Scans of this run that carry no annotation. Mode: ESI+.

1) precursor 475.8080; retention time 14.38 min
87.037 / 14
89.055 / 26
133.083 / 19
177.108 / 19
210.116 / 13
226.949 / 21
277.236 / 14
408.762 / 22
409.259 / 15
411.225 / 47
411.727 / 28
449.299 / 51
453.789 / 13
456.268 / 19
457.279 / 14
459.295 / 33
464.810 / 26
467.298 / 39
467.791 / 18
471.334 / 23
473.323 / 27
475.808 / 100

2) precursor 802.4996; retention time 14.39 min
121.062 / 3
199.094 / 3
233.193 / 3
278.220 / 2
287.149 / 5
311.297 / 37
312.298 / 8
313.303 / 4
331.178 / 2
347.182 / 2
375.195 / 7
463.257 / 2
524.285 / 2
551.303 / 4
669.413 / 4
670.435 / 2
798.551 / 5
798.654 / 18
799.556 / 4
799.652 / 8
800.661 / 4
802.505 / 100

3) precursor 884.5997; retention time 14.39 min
89.055 / 17
90.973 / 8
121.060 / 6
133.083 / 9
148.072 / 6
149.094 / 8
165.088 / 6
219.120 / 4
233.190 / 28
234.188 / 5
262.110 / 6
277.216 / 7
287.140 / 5
581.377 / 6
587.347 / 5
676.933 / 5
713.443 / 22
757.464 / 9
801.510 / 8
867.576 / 7
882.607 / 6
884.592 / 100

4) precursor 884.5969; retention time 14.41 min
89.055 / 9
106.947 / 4
133.082 / 9
135.081 / 7
161.118 / 5
227.126 / 6
233.188 / 19
236.966 / 4
277.215 / 13
278.230 / 8
285.812 / 5
311.294 / 13
474.975 / 5
687.172 / 4
713.439 / 13
714.459 / 6
757.469 / 7
801.509 / 5
845.552 / 4
867.585 / 5
868.573 / 5
884.597 / 100

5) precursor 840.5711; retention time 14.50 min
87.040 / 7
89.054 / 24
121.062 / 14
131.068 / 6
133.082 / 20
147.081 / 4
159.119 / 4
163.108 / 4
170.960 / 4
171.061 / 4
177.112 / 9
209.118 / 5
226.956 / 9
233.192 / 24
277.220 / 23
669.422 / 4
713.456 / 5
769.811 / 4
802.502 / 4
823.542 / 9
824.562 / 8
840.574 / 100

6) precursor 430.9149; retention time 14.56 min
87.066 / 8
90.973 / 12
133.082 / 18
158.963 / 43
211.130 / 6
221.134 / 6
226.951 / 100
227.958 / 7
247.114 / 5
312.195 / 5
362.919 / 9
395.231 / 6
405.246 / 6
415.217 / 6
415.253 / 19
416.230 / 6
423.248 / 5
428.223 / 13
428.311 / 7
428.730 / 16
429.239 / 5
429.303 / 4

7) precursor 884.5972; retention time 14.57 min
87.040 / 7
88.045 / 7
89.057 / 12
121.061 / 7
133.084 / 15
134.090 / 7
147.076 / 9
149.097 / 4
165.091 / 11
177.109 / 7
209.117 / 4
221.138 / 4
226.952 / 6
233.193 / 23
276.128 / 4
277.217 / 21
279.222 / 4
404.921 / 4
759.491 / 5
796.960 / 4
868.591 / 6
884.593 / 100

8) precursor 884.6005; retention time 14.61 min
87.040 / 3
89.055 / 8
131.071 / 4
133.087 / 6
145.100 / 3
150.063 / 3
159.100 / 3
199.100 / 3
200.952 / 7
226.880 / 3
226.955 / 13
233.190 / 17
277.221 / 9
278.192 / 3
315.911 / 3
347.169 / 3
387.163 / 3
608.876 / 3
867.564 / 6
867.647 / 3
868.563 / 3
884.595 / 100

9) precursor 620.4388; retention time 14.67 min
89.055 / 13
90.973 / 2
121.060 / 2
124.091 / 3
133.082 / 13
164.110 / 2
165.090 / 5
175.097 / 2
177.113 / 3
233.189 / 11
234.192 / 3
275.196 / 2
277.211 / 3
279.222 / 2
283.168 / 2
560.377 / 2
603.409 / 18
604.415 / 5
605.416 / 2
605.467 / 2
606.428 / 2
620.443 / 100

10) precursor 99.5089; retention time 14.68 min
87.002 / 20
87.880 / 13
88.000 / 40
97.006 / 100
98.002 / 29

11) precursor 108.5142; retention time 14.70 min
78.993 / 12
86.005 / 6
87.000 / 100
87.989 / 4
93.943 / 6
95.008 / 12
96.003 / 23
97.949 / 9
98.008 / 20
99.009 / 12
99.943 / 6
105.009 / 11
106.010 / 11

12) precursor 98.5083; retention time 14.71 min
78.994 / 12
86.002 / 20
87.000 / 100
88.003 / 13
90.950 / 12
96.006 / 94

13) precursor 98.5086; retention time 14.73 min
77.992 / 11
86.004 / 9
87.002 / 57
87.034 / 6
87.063 / 4
95.012 / 20
96.006 / 100
96.128 / 6
97.006 / 8

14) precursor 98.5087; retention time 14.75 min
77.994 / 11
86.004 / 11
87.000 / 100
90.002 / 8
96.007 / 62
97.006 / 10

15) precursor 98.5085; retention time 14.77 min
86.005 / 10
87.000 / 100
88.002 / 10
88.021 / 12
95.002 / 8
96.005 / 44
97.006 / 19

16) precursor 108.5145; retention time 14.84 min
77.998 / 20
86.002 / 18
87.000 / 100
88.949 / 5
95.011 / 7
96.004 / 98
99.013 / 9
100.135 / 4
104.956 / 9

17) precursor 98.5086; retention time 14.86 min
77.996 / 13
86.000 / 9
87.001 / 100
90.944 / 14
95.009 / 10
96.006 / 45

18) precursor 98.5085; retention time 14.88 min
86.006 / 4
87.000 / 100
87.052 / 5
88.948 / 5
96.005 / 57

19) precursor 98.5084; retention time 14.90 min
77.995 / 6
83.993 / 6
87.000 / 100
88.953 / 7
95.007 / 6
96.005 / 66

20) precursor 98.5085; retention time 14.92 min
86.004 / 8
87.000 / 100
96.007 / 47

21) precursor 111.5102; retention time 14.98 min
77.994 / 10
87.000 / 100
88.999 / 11
90.944 / 8
96.006 / 74
97.006 / 22
98.004 / 6
99.945 / 7
102.955 / 5
105.010 / 5
106.012 / 6
107.009 / 7

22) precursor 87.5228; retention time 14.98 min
77.996 / 75
86.004 / 100

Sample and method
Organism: Citrus sinensis
Mass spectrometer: maXis 4G
Extract: ethanol (100%)
Material: leaf
Title: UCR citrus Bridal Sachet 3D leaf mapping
